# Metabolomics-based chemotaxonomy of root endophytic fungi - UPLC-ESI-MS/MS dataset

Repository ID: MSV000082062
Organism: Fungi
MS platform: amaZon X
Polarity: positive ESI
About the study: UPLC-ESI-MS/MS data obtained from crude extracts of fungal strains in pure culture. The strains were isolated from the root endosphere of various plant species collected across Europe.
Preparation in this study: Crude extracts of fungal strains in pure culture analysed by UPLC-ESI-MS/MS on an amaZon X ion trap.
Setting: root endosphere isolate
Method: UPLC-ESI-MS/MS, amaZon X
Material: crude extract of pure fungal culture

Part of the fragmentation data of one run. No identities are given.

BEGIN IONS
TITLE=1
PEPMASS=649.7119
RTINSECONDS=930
367.260 100
444.283 93
381.022 73
445.335 68
614.616 65
530.241 63
559.428 61
648.209 52
551.366 46
631.303 43
269.116 41
323.022 41
488.148 40
410.092 38
443.209 32
480.991 31
314.959 30
426.303 23
END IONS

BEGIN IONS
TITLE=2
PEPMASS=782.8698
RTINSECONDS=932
765.419 100
577.366 55
713.394 54
758.496 50
328.991 44
378.147 37
599.447 35
764.404 34
525.124 31
726.305 29
611.320 29
480.084 26
640.332 26
544.147 26
497.990 24
631.116 23
233.928 23
542.240 23
END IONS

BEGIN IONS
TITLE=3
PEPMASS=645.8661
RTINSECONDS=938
442.190 100
443.241 28
400.151 17
381.068 11
603.415 8
401.182 6
444.173 6
339.010 4
END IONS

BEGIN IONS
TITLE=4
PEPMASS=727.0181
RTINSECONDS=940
646.445 100
645.333 23
645.589 18
647.504 12
499.143 12
646.109 11
END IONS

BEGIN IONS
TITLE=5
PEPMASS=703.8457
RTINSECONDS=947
569.254 100
418.962 62
419.991 28
262.953 23
570.248 19
242.979 9
621.292 9
619.411 9
686.329 8
425.172 7
701.383 7
622.416 7
671.443 6
634.491 5
284.840 5
480.178 5
272.928 5
570.382 5
END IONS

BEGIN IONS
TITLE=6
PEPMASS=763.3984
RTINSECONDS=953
682.331 100
683.418 22
681.402 14
413.022 8
561.238 8
545.618 8
482.258 7
411.960 6
414.084 5
283.198 5
389.022 4
END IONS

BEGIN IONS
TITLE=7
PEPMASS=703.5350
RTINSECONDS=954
701.577 100
619.416 54
620.245 38
418.928 25
569.247 21
621.226 20
621.456 18
622.273 11
624.459 9
618.929 8
647.288 7
263.180 7
570.238 7
379.053 6
686.334 6
645.272 6
530.397 6
619.661 6
END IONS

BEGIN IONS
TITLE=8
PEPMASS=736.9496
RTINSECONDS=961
456.192 100
474.202 51
480.180 40
457.159 25
538.365 22
498.216 20
556.352 14
236.051 14
475.237 13
481.190 12
557.409 9
539.397 8
574.318 6
276.162 6
575.340 4
558.515 4
END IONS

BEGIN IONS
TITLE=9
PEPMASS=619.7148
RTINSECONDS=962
416.164 100
417.246 27
374.151 21
332.122 17
375.144 7
381.081 7
577.444 6
END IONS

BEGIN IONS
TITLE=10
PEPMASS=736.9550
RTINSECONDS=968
456.151 100
480.216 55
474.242 52
538.362 36
457.198 27
556.317 23
481.170 19
498.220 18
236.040 18
475.163 14
539.417 13
574.332 12
259.106 9
558.331 6
276.173 6
575.401 4
556.530 4
559.513 4
END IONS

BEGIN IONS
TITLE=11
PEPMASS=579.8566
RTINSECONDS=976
226.879 100
446.085 49
497.022 20
497.213 19
227.959 15
254.084 12
266.022 10
505.363 5
283.178 5
END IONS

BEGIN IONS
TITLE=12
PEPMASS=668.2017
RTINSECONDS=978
587.324 100
588.328 34
586.247 28
605.297 11
475.104 7
589.317 7
290.885 7
542.209 6
641.272 6
272.117 5
650.272 5
557.179 4
END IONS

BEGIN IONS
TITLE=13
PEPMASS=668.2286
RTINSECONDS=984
587.324 100
418.836 55
649.086 20
390.959 19
497.210 17
586.273 17
610.334 15
356.960 14
574.429 14
526.241 14
588.374 13
410.272 13
575.022 10
588.146 9
648.303 9
621.202 9
429.053 9
434.928 8
END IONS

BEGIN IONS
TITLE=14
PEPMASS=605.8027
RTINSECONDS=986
202.959 100
495.064 94
604.211 79
426.178 56
277.146 48
523.260 46
537.333 45
380.116 37
392.927 34
522.085 29
433.083 27
589.271 23
369.142 12
329.104 5
END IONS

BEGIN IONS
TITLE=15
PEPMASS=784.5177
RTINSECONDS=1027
473.022 100
527.146 84
529.370 81
766.647 69
599.399 63
549.178 61
702.866 59
767.335 58
782.581 57
704.086 44
522.084 41
557.240 40
590.178 40
521.180 38
598.366 38
627.457 38
523.209 37
701.928 37
END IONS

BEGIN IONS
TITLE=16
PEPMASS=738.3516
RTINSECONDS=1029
558.413 100
276.114 66
559.457 41
259.087 35
456.139 30
616.400 24
576.369 22
577.422 19
560.335 19
736.390 17
617.238 16
556.366 12
695.474 11
539.344 10
560.503 10
655.367 10
300.126 10
277.179 10
END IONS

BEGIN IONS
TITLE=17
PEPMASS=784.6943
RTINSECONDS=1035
767.729 100
766.361 92
693.960 91
520.211 65
747.585 62
427.122 60
749.522 48
483.178 40
503.272 38
494.928 37
620.272 37
382.995 25
693.522 20
350.178 20
561.647 19
635.335 19
522.208 18
504.176 17
END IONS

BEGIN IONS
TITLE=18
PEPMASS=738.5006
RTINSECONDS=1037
558.409 100
576.475 36
276.218 26
275.989 23
259.038 22
559.469 21
691.161 15
562.368 15
481.976 14
456.055 13
342.065 11
557.366 11
538.623 10
318.084 10
560.438 10
480.194 10
277.154 8
718.459 8
END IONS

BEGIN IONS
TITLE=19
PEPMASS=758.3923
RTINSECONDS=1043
739.529 100
738.487 76
577.356 20
615.646 18
740.535 17
617.577 14
741.836 14
578.211 12
740.291 8
573.273 8
594.210 8
740.001 7
502.180 7
621.272 7
669.397 6
716.460 6
486.084 6
355.084 5
END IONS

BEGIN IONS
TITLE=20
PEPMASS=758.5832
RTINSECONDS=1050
741.492 100
740.430 86
578.397 76
739.370 45
742.635 39
739.711 35
750.336 34
307.959 33
504.365 22
714.178 18
732.395 13
741.271 6
461.148 6
694.892 5
END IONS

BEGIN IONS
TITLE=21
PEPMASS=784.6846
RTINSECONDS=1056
652.460 100
503.226 97
626.523 69
747.897 58
490.241 56
767.616 55
543.428 48
601.271 39
489.270 25
529.365 20
501.260 6
END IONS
